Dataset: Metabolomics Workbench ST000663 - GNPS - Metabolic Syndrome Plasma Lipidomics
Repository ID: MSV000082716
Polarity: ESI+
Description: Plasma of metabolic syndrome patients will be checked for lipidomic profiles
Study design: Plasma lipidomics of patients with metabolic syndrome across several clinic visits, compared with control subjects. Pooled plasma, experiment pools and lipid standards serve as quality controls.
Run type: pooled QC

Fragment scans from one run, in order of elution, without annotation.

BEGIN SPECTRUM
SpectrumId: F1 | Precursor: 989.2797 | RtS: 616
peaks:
207.0332 <2.5>
221.0816 <2.9>
223.0628 <5.1>
266.9991 <7.6>
281.0516 <22.4>
285.0112 <2.7>
297.0815 <7.3>
299.0604 <7.0>
341.0175 <20.4>
355.0701 <77.1>
359.0269 <6.1>
371.1008 <64.3>
415.0323 <2.7>
429.0880 <32.6>
445.1196 <28.7>
503.1089 <8.1>
519.1480 <5.0>
989.2802 <100.0>
END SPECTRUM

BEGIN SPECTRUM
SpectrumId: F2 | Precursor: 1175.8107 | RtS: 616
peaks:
223.0642 <19.1>
225.0437 <7.5>
281.0524 <23.7>
285.0189 <11.7>
341.0107 <5.6>
355.0684 <84.3>
356.0652 <12.1>
371.1033 <50.3>
371.1213 <8.0>
372.1020 <22.0>
429.0824 <35.1>
430.0856 <13.8>
445.1216 <44.5>
503.1014 <13.1>
593.1473 <8.1>
1157.9698 <5.7>
1158.0083 <14.2>
1175.8126 <100.0>
END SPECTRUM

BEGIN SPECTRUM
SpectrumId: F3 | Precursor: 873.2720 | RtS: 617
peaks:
261.2212 <2.1>
263.2368 <3.0>
573.4864 <27.0>
575.5010 <100.0>
577.5164 <20.5>
599.5012 <71.4>
601.5165 <15.8>
837.7298 <3.6>
855.7408 <24.5>
END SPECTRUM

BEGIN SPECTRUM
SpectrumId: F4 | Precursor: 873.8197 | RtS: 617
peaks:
261.2208 <4.4>
263.2362 <5.2>
313.2731 <3.4>
337.2733 <2.4>
573.4857 <25.6>
574.4893 <43.8>
575.5007 <71.1>
576.5033 <100.0>
577.5163 <19.9>
578.5197 <34.6>
599.5010 <53.6>
600.5044 <91.0>
601.5169 <13.2>
602.5197 <28.2>
604.5345 <2.8>
838.7320 <9.3>
856.7439 <62.8>
870.9583 <3.9>
END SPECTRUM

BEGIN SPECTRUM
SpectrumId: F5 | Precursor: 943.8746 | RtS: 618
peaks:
88.0814 <5.1>
88.1127 <100.0>
89.1181 <9.3>
601.5147 <5.5>
602.5154 <3.5>
604.5142 <3.1>
627.5376 <2.6>
631.5540 <3.8>
632.5585 <7.8>
661.4257 <7.7>
926.7666 <2.9>
940.8019 <4.5>
END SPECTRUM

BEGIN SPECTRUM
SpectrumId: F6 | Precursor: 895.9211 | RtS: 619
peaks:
88.1104 <5.5>
116.1492 <12.6>
597.4787 <100.0>
598.4985 <14.3>
598.5935 <85.8>
END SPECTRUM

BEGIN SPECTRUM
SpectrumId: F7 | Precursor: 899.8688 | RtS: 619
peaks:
261.2216 <3.5>
263.2371 <3.4>
339.2892 <4.4>
575.5018 <10.2>
576.5051 <17.1>
578.5209 <4.3>
598.4893 <5.4>
599.5016 <53.2>
600.5053 <93.5>
601.5173 <57.6>
602.5200 <100.0>
603.5334 <20.7>
604.5360 <40.4>
625.5153 <9.9>
626.5199 <20.8>
628.5337 <4.1>
864.7478 <10.2>
882.7589 <69.0>
END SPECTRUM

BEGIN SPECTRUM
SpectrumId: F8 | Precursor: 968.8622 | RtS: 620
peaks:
88.0756 <0.7>
88.1136 <21.3>
391.1694 <0.6>
573.4884 <0.9>
575.4959 <0.6>
577.5099 <1.8>
577.5273 <1.2>
599.5083 <1.8>
602.5101 <0.7>
685.4742 <0.6>
711.4369 <0.6>
908.6966 <0.6>
968.8604 <100.0>
END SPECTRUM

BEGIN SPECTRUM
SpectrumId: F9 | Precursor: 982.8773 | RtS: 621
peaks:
60.0853 <1.1>
102.1289 <32.7>
282.0536 <0.9>
341.0141 <1.3>
355.0702 <2.3>
359.0335 <1.0>
371.1044 <0.8>
429.0807 <0.8>
429.3662 <1.1>
445.3733 <0.9>
587.4831 <1.3>
589.5295 <1.3>
599.4933 <1.0>
601.5114 <1.7>
965.6732 <0.8>
965.7155 <8.4>
965.7451 <2.0>
982.8705 <100.0>
END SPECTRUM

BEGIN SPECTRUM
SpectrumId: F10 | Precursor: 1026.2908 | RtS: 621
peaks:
221.0850 <2.7>
223.0633 <4.2>
266.9989 <5.8>
281.0510 <15.3>
285.0101 <2.3>
297.0825 <5.9>
299.0619 <3.9>
341.0178 <17.9>
355.0692 <62.7>
359.0276 <4.5>
371.1009 <58.9>
415.0387 <3.2>
429.0884 <33.6>
445.1189 <34.2>
503.1050 <9.7>
519.1376 <5.3>
577.1213 <1.8>
1026.2899 <100.0>
END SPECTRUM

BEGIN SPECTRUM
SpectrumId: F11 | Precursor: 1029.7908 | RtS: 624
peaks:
281.0488 <9.0>
341.0164 <10.7>
342.0164 <5.8>
355.0677 <29.3>
356.0682 <19.5>
357.0666 <16.0>
371.0997 <20.4>
372.1017 <11.4>
373.0992 <16.0>
374.0958 <8.2>
429.0876 <8.8>
430.0927 <8.5>
431.0840 <8.3>
445.1166 <10.1>
446.1193 <6.1>
447.1175 <12.5>
448.1155 <5.3>
1029.7877 <100.0>
END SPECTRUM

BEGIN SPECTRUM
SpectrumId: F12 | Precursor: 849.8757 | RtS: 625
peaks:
239.2382 <2.1>
313.2737 <2.0>
548.4736 <2.0>
549.4877 <43.3>
550.4908 <68.9>
551.5032 <29.6>
552.5061 <50.8>
575.5029 <64.6>
576.5056 <100.0>
577.5183 <25.0>
578.5215 <47.1>
603.5346 <8.5>
604.5385 <21.1>
832.7448 <7.0>
847.0364 <3.3>
END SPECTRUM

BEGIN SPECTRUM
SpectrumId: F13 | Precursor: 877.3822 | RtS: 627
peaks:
263.2365 <2.5>
264.2407 <2.4>
265.2504 <2.4>
575.5009 <23.3>
576.5044 <75.9>
577.5099 <100.0>
578.5192 <68.9>
579.5229 <73.3>
580.5242 <3.0>
601.5163 <19.5>
602.5202 <74.8>
603.5242 <93.6>
604.5337 <10.4>
605.5388 <8.7>
841.7507 <3.2>
859.7595 <18.5>
END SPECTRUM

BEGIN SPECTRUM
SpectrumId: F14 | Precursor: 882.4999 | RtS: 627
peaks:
575.5156 <7.5>
576.4916 <29.5>
576.5126 <60.2>
577.5150 <100.0>
578.5125 <61.3>
578.5403 <5.6>
579.5242 <62.2>
579.5568 <30.2>
599.4875 <15.3>
599.5135 <11.5>
602.4769 <7.7>
602.5219 <30.8>
603.5216 <55.8>
603.5443 <3.8>
604.5242 <11.6>
878.9229 <18.6>
END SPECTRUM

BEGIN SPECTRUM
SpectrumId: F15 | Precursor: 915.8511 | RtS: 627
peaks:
59.0628 <76.5>
247.2407 <4.7>
263.2377 <4.8>
265.2530 <8.5>
337.2773 <5.1>
339.2938 <9.7>
575.5123 <5.0>
591.5132 <5.1>
599.5031 <5.1>
601.5173 <100.0>
603.5347 <92.3>
627.5344 <6.6>
865.7550 <9.3>
883.7847 <12.9>
898.8483 <6.3>
912.7954 <5.3>
912.8977 <13.2>
END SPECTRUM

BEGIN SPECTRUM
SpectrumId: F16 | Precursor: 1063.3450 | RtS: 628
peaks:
221.0857 <3.7>
223.0658 <6.4>
267.0020 <8.6>
281.0511 <23.8>
285.0102 <4.6>
297.0825 <6.4>
299.0594 <4.2>
341.0191 <25.1>
355.0696 <100.0>
356.0669 <4.5>
359.0329 <4.0>
371.1003 <95.3>
415.0359 <6.3>
429.0883 <54.5>
445.1180 <61.0>
503.1089 <13.2>
519.1409 <9.4>
577.1227 <4.6>
END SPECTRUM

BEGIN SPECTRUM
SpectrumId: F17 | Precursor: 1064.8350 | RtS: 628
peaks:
266.9984 <10.5>
281.0501 <26.9>
297.0820 <10.0>
341.0174 <27.3>
342.0185 <8.6>
355.0682 <100.0>
356.0703 <33.5>
357.0675 <18.9>
371.1001 <93.0>
372.1021 <32.5>
373.0984 <17.0>
429.0887 <54.0>
430.0877 <21.8>
431.0869 <12.5>
445.1182 <45.9>
446.1202 <21.2>
447.1187 <12.1>
503.1052 <12.8>
END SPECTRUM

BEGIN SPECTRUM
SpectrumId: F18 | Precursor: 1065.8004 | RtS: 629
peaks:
281.0512 <7.8>
282.0531 <3.7>
341.0159 <8.8>
342.0166 <4.1>
355.0685 <31.5>
356.0702 <15.1>
357.0673 <11.8>
358.0684 <4.0>
371.1009 <25.3>
372.1020 <13.2>
373.0983 <10.1>
429.0875 <12.3>
430.0884 <7.7>
431.0869 <5.6>
445.1196 <13.3>
446.1190 <9.1>
447.1153 <6.4>
1065.7982 <100.0>
END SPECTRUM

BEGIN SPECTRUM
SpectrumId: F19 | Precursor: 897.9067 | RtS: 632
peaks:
265.2578 <4.9>
549.4781 <2.3>
563.5034 <100.0>
563.5411 <2.4>
565.5180 <38.7>
575.5062 <51.2>
575.5275 <2.4>
577.5177 <59.5>
589.5179 <59.3>
591.5530 <26.7>
598.5822 <14.7>
600.5010 <4.9>
600.6013 <9.8>
601.5038 <22.1>
603.5342 <46.5>
603.5605 <7.4>
810.5834 <19.9>
897.8994 <15.0>
END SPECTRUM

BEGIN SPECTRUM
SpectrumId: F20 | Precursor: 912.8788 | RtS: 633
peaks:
264.2683 <6.4>
269.2251 <5.5>
287.2361 <11.4>
327.2895 <5.3>
565.5144 <7.8>
589.5248 <5.7>
591.5320 <100.0>
599.4988 <5.0>
611.4995 <7.7>
613.5179 <21.3>
614.6173 <8.1>
615.5302 <8.8>
625.5174 <25.7>
627.5342 <6.9>
630.6195 <5.6>
632.6271 <7.4>
894.8586 <39.0>
895.7713 <26.0>
END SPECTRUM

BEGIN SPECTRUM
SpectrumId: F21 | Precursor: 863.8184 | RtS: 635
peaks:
239.2389 <5.4>
551.5020 <32.8>
562.4918 <9.2>
563.4998 <51.8>
564.5021 <100.0>
565.5154 <22.2>
566.5165 <34.2>
575.4996 <23.6>
576.5043 <43.3>
577.5153 <66.3>
578.5233 <48.7>
589.5169 <35.2>
590.5190 <83.8>
591.5329 <6.1>
592.5324 <13.5>
603.5333 <9.9>
604.5380 <29.1>
846.7604 <8.1>
END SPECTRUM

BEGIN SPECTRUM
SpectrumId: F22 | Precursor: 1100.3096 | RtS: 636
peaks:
221.0848 <1.6>
266.9984 <2.0>
281.0473 <6.7>
297.0813 <1.9>
299.0617 <0.6>
299.0724 <2.1>
341.0169 <10.8>
355.0711 <26.5>
356.0685 <4.8>
359.0388 <1.4>
371.0984 <18.5>
371.1135 <5.4>
429.0923 <13.3>
445.1200 <16.8>
503.1042 <7.6>
519.1281 <2.5>
1100.3068 <100.0>
END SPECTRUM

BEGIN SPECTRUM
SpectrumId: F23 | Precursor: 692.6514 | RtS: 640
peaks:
147.1167 <2.6>
161.1315 <3.1>
162.1344 <2.1>
369.3505 <43.3>
370.3548 <100.0>
371.3574 <63.5>
675.5859 <2.4>
END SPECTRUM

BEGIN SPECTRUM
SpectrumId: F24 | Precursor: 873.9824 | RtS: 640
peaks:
573.4968 <14.4>
574.5126 <12.4>
574.5880 <55.4>
575.4934 <15.5>
575.5111 <25.5>
576.5086 <100.0>
576.5981 <11.0>
578.5475 <14.5>
591.5377 <16.8>
599.4949 <14.1>
600.4934 <40.1>
600.6019 <10.6>
602.5187 <12.0>
786.5890 <29.0>
786.6205 <39.9>
856.7724 <20.2>
856.8397 <22.7>
856.8743 <13.5>
END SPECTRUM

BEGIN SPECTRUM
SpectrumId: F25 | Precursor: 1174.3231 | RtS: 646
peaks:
281.0503 <9.1>
299.0612 <6.4>
341.0147 <15.4>
355.0663 <28.1>
359.0336 <2.6>
371.0993 <43.9>
429.0883 <39.1>
445.1189 <38.6>
503.0990 <5.2>
519.1311 <3.2>
601.5143 <4.0>
603.5432 <10.2>
605.5521 <4.6>
627.5320 <8.1>
627.5677 <3.5>
629.5572 <3.5>
1120.8694 <4.7>
1174.3215 <100.0>
END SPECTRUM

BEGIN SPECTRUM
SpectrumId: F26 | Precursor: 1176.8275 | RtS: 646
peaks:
207.0312 <3.4>
281.0502 <4.3>
341.0164 <4.8>
355.0650 <21.1>
356.0710 <12.3>
357.0693 <6.9>
371.1047 <21.2>
372.1031 <9.9>
373.0925 <10.4>
374.1069 <4.7>
429.0901 <15.0>
430.0858 <6.6>
431.0806 <4.8>
445.1243 <12.9>
447.1175 <5.0>
504.0979 <3.1>
1116.8995 <3.2>
1176.8246 <100.0>
END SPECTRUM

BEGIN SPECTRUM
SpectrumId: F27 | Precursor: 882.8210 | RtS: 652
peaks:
551.5120 <2.2>
552.5011 <4.2>
553.5174 <2.6>
577.5241 <24.4>
578.5171 <6.3>
579.5277 <21.9>
579.5497 <10.4>
580.5322 <19.2>
581.5173 <3.4>
581.5390 <10.6>
582.5408 <19.7>
583.5474 <10.6>
605.5521 <30.9>
606.5574 <4.3>
607.5477 <6.8>
608.5652 <22.7>
609.5662 <21.5>
882.8283 <100.0>
END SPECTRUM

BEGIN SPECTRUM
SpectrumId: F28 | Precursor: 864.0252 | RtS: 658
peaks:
563.5403 <54.1>
564.5403 <100.0>
577.5081 <7.6>
578.5230 <18.4>
589.5526 <41.5>
590.5562 <89.1>
592.5885 <4.4>
603.5310 <3.4>
604.5458 <3.1>
762.5688 <2.5>
846.7980 <29.1>
END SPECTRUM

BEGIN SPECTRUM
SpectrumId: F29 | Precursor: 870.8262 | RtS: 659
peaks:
573.4727 <6.6>
575.5115 <5.7>
579.5180 <1.9>
580.5173 <5.4>
580.5366 <24.7>
581.5385 <55.3>
582.5469 <64.0>
583.5309 <15.7>
583.5490 <34.4>
633.5675 <2.0>
750.5717 <20.5>
750.5952 <2.2>
751.5928 <4.3>
783.5530 <3.3>
783.5798 <2.2>
870.8243 <100.0>
END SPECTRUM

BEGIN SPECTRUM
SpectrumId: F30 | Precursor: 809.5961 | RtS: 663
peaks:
147.1173 <2.1>
149.1333 <2.1>
184.0702 <2.2>
321.2144 <8.3>
339.2155 <4.8>
369.3478 <50.7>
370.3611 <2.2>
381.2317 <17.8>
631.3653 <2.2>
749.5702 <100.0>
767.3976 <2.4>
767.5747 <15.3>
789.6797 <3.3>
809.5905 <40.8>
END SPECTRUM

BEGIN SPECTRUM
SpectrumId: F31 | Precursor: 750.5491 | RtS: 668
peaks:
88.1123 <23.9>
369.3444 <8.6>
750.5453 <100.0>
END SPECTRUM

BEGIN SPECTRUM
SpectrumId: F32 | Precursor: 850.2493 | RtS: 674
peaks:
223.0637 <3.2>
281.0508 <4.8>
355.0703 <53.3>
371.0924 <29.0>
371.1183 <7.9>
429.0911 <9.5>
445.1127 <10.7>
503.1087 <9.7>
550.4858 <29.6>
575.5059 <3.5>
576.5096 <14.4>
577.5202 <12.1>
578.5269 <6.9>
578.5486 <5.2>
815.1932 <16.5>
815.2219 <3.4>
815.2542 <4.1>
850.2417 <100.0>
END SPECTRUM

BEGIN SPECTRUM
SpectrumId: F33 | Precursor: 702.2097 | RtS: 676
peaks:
192.9788 <3.6>
223.0656 <15.5>
266.9979 <18.3>
281.0499 <23.9>
285.0043 <4.4>
297.0796 <2.2>
341.0023 <8.0>
341.0207 <24.7>
355.0706 <81.2>
359.0270 <2.5>
371.1037 <70.2>
389.1249 <5.1>
429.0893 <57.2>
445.1183 <41.8>
651.1511 <29.7>
702.2112 <100.0>
END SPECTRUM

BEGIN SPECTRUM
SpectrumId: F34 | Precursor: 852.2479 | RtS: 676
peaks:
281.0495 <8.1>
283.0453 <4.6>
355.0735 <18.1>
356.0655 <18.5>
357.0571 <9.9>
357.0764 <8.5>
371.0903 <8.4>
372.1087 <7.3>
373.0961 <14.5>
431.0813 <26.0>
445.1238 <6.6>
446.1245 <13.2>
447.1121 <20.1>
503.1095 <4.2>
577.5127 <10.5>
578.5123 <9.0>
578.5309 <13.6>
852.2484 <100.0>
END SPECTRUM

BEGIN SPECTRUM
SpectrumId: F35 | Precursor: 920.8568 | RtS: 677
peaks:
369.3505 <7.9>
535.4531 <4.3>
551.5097 <5.2>
575.4874 <6.0>
579.5294 <4.5>
605.5560 <6.4>
619.5474 <4.1>
619.5740 <11.1>
621.5764 <9.6>
623.5684 <7.5>
633.5954 <5.2>
647.5971 <12.9>
649.5642 <8.1>
649.5966 <16.6>
649.6245 <5.5>
843.7156 <15.1>
860.5993 <4.6>
920.8559 <100.0>
END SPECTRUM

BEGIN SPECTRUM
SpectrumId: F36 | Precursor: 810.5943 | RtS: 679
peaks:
184.0716 <16.1>
382.2513 <1.9>
810.5914 <100.0>
END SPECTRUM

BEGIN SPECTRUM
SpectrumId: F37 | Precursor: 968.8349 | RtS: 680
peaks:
161.1331 <2.1>
285.2250 <2.2>
369.3551 <2.4>
575.4990 <4.9>
599.5068 <4.5>
601.5068 <9.6>
603.5344 <7.4>
647.5876 <2.0>
647.6121 <4.5>
649.6072 <2.0>
669.6166 <49.3>
671.5755 <100.0>
671.6284 <68.9>
673.6484 <4.4>
695.5983 <5.9>
951.8109 <3.7>
951.8739 <33.4>
END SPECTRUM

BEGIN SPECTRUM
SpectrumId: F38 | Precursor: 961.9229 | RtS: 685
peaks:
550.5049 <6.0>
575.5033 <52.7>
576.5041 <80.7>
577.5128 <8.4>
603.5258 <26.8>
604.5352 <56.3>
659.5937 <18.7>
660.6014 <35.5>
661.6137 <42.5>
662.6158 <85.2>
663.6240 <51.3>
664.6311 <98.0>
687.6307 <49.9>
688.6342 <100.0>
690.6423 <12.8>
944.8212 <5.9>
944.8841 <8.8>
958.8071 <11.9>
END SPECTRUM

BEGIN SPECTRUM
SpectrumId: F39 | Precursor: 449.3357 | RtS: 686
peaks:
59.0628 <60.4>
356.0675 <28.5>
449.3377 <100.0>
END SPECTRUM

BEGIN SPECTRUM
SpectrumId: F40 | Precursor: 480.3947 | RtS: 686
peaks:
88.1129 <100.0>
89.1164 <32.1>
102.1292 <16.2>
149.0482 <6.3>
223.0606 <18.4>
344.9303 <7.2>
355.0703 <4.9>
419.9966 <8.0>
END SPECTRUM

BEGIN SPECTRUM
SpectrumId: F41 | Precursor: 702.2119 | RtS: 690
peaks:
73.0511 <3.2>
223.0638 <12.8>
266.9987 <8.1>
281.0489 <9.0>
297.0696 <4.6>
297.0817 <3.2>
299.0677 <7.2>
315.0938 <6.2>
341.0193 <28.3>
355.0686 <67.3>
359.0239 <5.9>
371.0992 <51.5>
429.0857 <32.8>
429.1083 <3.3>
445.1219 <45.0>
651.1327 <5.5>
667.1767 <9.0>
702.2120 <100.0>
END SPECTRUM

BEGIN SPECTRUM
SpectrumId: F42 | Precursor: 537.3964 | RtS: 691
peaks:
57.0728 <0.9>
147.0666 <1.0>
148.0712 <1.0>
281.0520 <13.6>
282.0475 <10.0>
299.0620 <5.0>
327.9622 <1.3>
342.0207 <3.8>
415.0469 <1.7>
416.0524 <0.8>
458.9135 <2.6>
477.2547 <0.9>
504.0980 <15.5>
519.1437 <1.9>
520.1411 <12.4>
537.3932 <100.0>
END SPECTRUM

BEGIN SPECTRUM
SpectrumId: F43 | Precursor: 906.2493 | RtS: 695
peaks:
221.0843 <5.5>
266.9945 <2.4>
281.0538 <5.1>
341.0159 <6.3>
355.0709 <15.7>
369.1180 <2.3>
429.0846 <19.9>
577.5217 <4.0>
578.5256 <7.3>
603.5289 <10.5>
604.5368 <21.4>
605.5513 <16.9>
606.5522 <35.2>
608.5656 <5.3>
632.5613 <5.0>
632.6015 <4.6>
889.2172 <3.6>
906.2603 <100.0>
END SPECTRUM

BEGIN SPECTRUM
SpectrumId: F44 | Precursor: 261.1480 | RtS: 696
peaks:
83.0506 <7.6>
98.9763 <100.0>
99.9802 <19.9>
118.0034 <6.8>
140.0011 <14.9>
141.0047 <12.4>
158.9973 <34.3>
159.9714 <2.6>
160.0008 <21.2>
177.0069 <11.1>
181.0107 <5.6>
201.0005 <23.8>
201.0194 <17.8>
201.0598 <11.9>
END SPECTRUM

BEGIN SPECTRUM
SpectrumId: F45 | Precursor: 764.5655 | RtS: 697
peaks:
102.1287 <9.7>
281.0435 <1.1>
283.0494 <1.1>
355.0723 <1.9>
357.0623 <5.0>
358.0629 <2.2>
372.1057 <2.3>
373.0969 <1.3>
374.0928 <1.9>
375.0918 <1.9>
476.9873 <1.5>
579.5320 <53.0>
581.0919 <1.6>
623.4861 <3.3>
699.3349 <1.3>
764.5729 <100.0>
END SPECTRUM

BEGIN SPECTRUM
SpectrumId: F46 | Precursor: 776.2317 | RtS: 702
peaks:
223.0663 <13.5>
281.0549 <17.5>
297.0749 <8.5>
299.0572 <5.3>
341.0130 <5.7>
341.0281 <11.8>
355.0705 <50.1>
359.0229 <12.9>
371.1026 <54.8>
389.1067 <6.1>
429.0899 <38.9>
445.1188 <26.5>
503.0950 <4.6>
503.1106 <31.9>
519.1407 <7.0>
741.1723 <3.4>
741.2030 <3.4>
776.2252 <100.0>
END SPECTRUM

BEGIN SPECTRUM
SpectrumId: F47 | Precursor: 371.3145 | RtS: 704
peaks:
59.0732 <6.2>
80.9503 <21.9>
166.9460 <73.5>
184.9634 <44.2>
194.9482 <22.7>
268.9792 <100.0>
325.9912 <29.4>
354.2252 <30.6>
END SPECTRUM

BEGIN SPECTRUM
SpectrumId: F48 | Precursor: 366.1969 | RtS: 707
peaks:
88.1128 <64.8>
104.9938 <11.5>
201.0481 <16.0>
220.9734 <4.2>
277.2109 <14.1>
278.2010 <14.1>
279.0881 <100.0>
END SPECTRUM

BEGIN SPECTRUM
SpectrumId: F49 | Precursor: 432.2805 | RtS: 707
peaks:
89.0591 <9.9>
119.0888 <6.5>
135.0804 <15.3>
177.1100 <3.5>
415.2104 <85.9>
415.2492 <60.4>
432.2776 <100.0>
END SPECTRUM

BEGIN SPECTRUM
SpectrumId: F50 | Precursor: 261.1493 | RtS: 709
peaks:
98.9760 <100.0>
99.9796 <32.5>
123.0871 <6.6>
140.0023 <46.6>
141.0059 <18.7>
141.0406 <7.0>
159.0010 <7.5>
159.9142 <7.5>
159.9709 <10.0>
160.0001 <10.0>
160.0418 <17.5>
178.0098 <23.7>
200.9984 <22.4>
201.0622 <28.0>
201.0896 <16.8>
205.1222 <8.5>
219.0075 <8.8>
220.0562 <14.6>
END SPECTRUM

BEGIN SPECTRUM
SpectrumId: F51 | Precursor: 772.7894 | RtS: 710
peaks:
97.1010 <3.7>
184.0739 <18.9>
279.2349 <5.7>
293.2478 <3.3>
298.2723 <4.6>
447.4173 <2.9>
475.5247 <50.1>
492.5449 <8.3>
531.5126 <4.9>
545.5273 <4.7>
571.6097 <11.2>
585.6275 <5.7>
643.6339 <3.8>
707.4565 <2.8>
755.5254 <5.3>
755.5862 <4.4>
755.7596 <95.7>
772.7832 <100.0>
END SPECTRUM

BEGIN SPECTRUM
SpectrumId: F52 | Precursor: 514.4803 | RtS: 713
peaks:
88.1136 <100.0>
102.1277 <8.7>
116.1481 <8.6>
135.0652 <13.9>
240.9467 <8.3>
242.9290 <8.3>
289.9720 <7.9>
341.0381 <7.4>
349.9875 <18.7>
351.1463 <7.5>
393.9972 <10.6>
394.0770 <7.9>
394.1386 <7.9>
402.1036 <13.4>
403.0320 <30.7>
454.2158 <11.4>
454.3812 <11.4>
479.0961 <23.3>
END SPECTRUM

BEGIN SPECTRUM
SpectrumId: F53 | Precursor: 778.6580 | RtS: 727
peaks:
221.0476 <12.3>
237.0433 <7.4>
281.0485 <6.2>
355.0684 <13.7>
356.0696 <8.0>
357.0690 <11.9>
371.1010 <13.7>
372.1026 <6.7>
373.0991 <10.4>
429.0887 <6.6>
431.0842 <6.3>
447.1187 <8.4>
473.3259 <16.0>
491.3387 <19.6>
743.1850 <9.3>
743.6172 <100.0>
761.6285 <27.7>
778.6555 <79.2>
END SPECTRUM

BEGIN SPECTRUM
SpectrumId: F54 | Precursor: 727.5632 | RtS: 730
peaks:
271.1312 <0.6>
337.1043 <4.2>
341.2090 <2.0>
359.2173 <5.8>
369.3511 <1.1>
558.4423 <1.3>
559.4149 <1.7>
599.4454 <1.8>
639.4755 <10.3>
656.4860 <1.4>
709.5565 <7.4>
727.5609 <100.0>
END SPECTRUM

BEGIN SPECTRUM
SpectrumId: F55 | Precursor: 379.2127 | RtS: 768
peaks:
98.9774 <7.0>
149.0238 <21.5>
172.9452 <9.3>
214.9545 <100.0>
214.9820 <6.9>
232.9625 <48.5>
256.9659 <26.4>
257.0044 <3.8>
258.9583 <30.3>
258.9739 <3.8>
274.9716 <11.7>
275.0160 <11.7>
276.9797 <19.6>
END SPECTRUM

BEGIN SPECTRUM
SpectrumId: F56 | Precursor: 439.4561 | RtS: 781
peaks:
88.1133 <100.0>
102.1286 <51.3>
184.9772 <13.8>
214.9526 <39.7>
274.9705 <22.4>
318.9649 <18.1>
318.9951 <48.3>
319.1931 <24.2>
352.1010 <44.4>
352.3539 <6.3>
357.1973 <19.2>
379.0018 <26.3>
END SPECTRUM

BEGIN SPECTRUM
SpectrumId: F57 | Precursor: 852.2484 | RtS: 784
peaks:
281.0516 <4.3>
341.0173 <5.9>
355.0685 <19.7>
356.0716 <10.4>
357.0685 <15.8>
371.1013 <14.9>
372.1017 <6.6>
373.1012 <12.8>
429.0899 <7.3>
430.0890 <5.2>
431.0859 <7.6>
445.1225 <7.3>
447.1118 <6.4>
551.4985 <4.8>
577.5178 <5.0>
578.5225 <13.6>
817.2063 <8.1>
852.2509 <100.0>
END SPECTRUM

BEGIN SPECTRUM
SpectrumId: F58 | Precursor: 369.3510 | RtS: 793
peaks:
88.1120 <3.3>
102.1278 <3.9>
119.0879 <3.8>
135.1167 <3.3>
147.1169 <4.8>
161.1300 <2.7>
164.9534 <24.8>
178.9583 <2.9>
182.9641 <7.6>
192.9628 <8.1>
221.0064 <3.2>
266.9791 <100.0>
308.9695 <3.5>
309.0684 <2.3>
311.1282 <5.0>
327.0779 <6.6>
352.1999 <8.1>
369.3506 <62.3>
END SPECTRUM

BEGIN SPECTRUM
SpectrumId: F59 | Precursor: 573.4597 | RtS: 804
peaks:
59.0634 <32.9>
88.1141 <9.5>
182.1949 <13.0>
301.1572 <7.4>
388.9983 <6.3>
413.2693 <8.7>
415.2709 <26.2>
454.2365 <6.8>
469.0033 <13.9>
476.2966 <7.0>
512.9228 <7.3>
513.1178 <7.3>
513.1600 <47.3>
513.2213 <27.9>
538.3193 <12.4>
556.3149 <7.6>
556.3387 <10.1>
573.4648 <100.0>
END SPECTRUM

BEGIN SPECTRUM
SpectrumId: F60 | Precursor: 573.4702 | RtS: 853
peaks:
59.0627 <27.4>
88.1108 <4.1>
182.1919 <6.6>
183.1933 <3.0>
413.2779 <3.9>
415.2725 <7.9>
453.1723 <3.1>
453.1964 <3.1>
513.1909 <14.3>
513.2392 <5.5>
529.2350 <4.5>
573.4652 <100.0>
END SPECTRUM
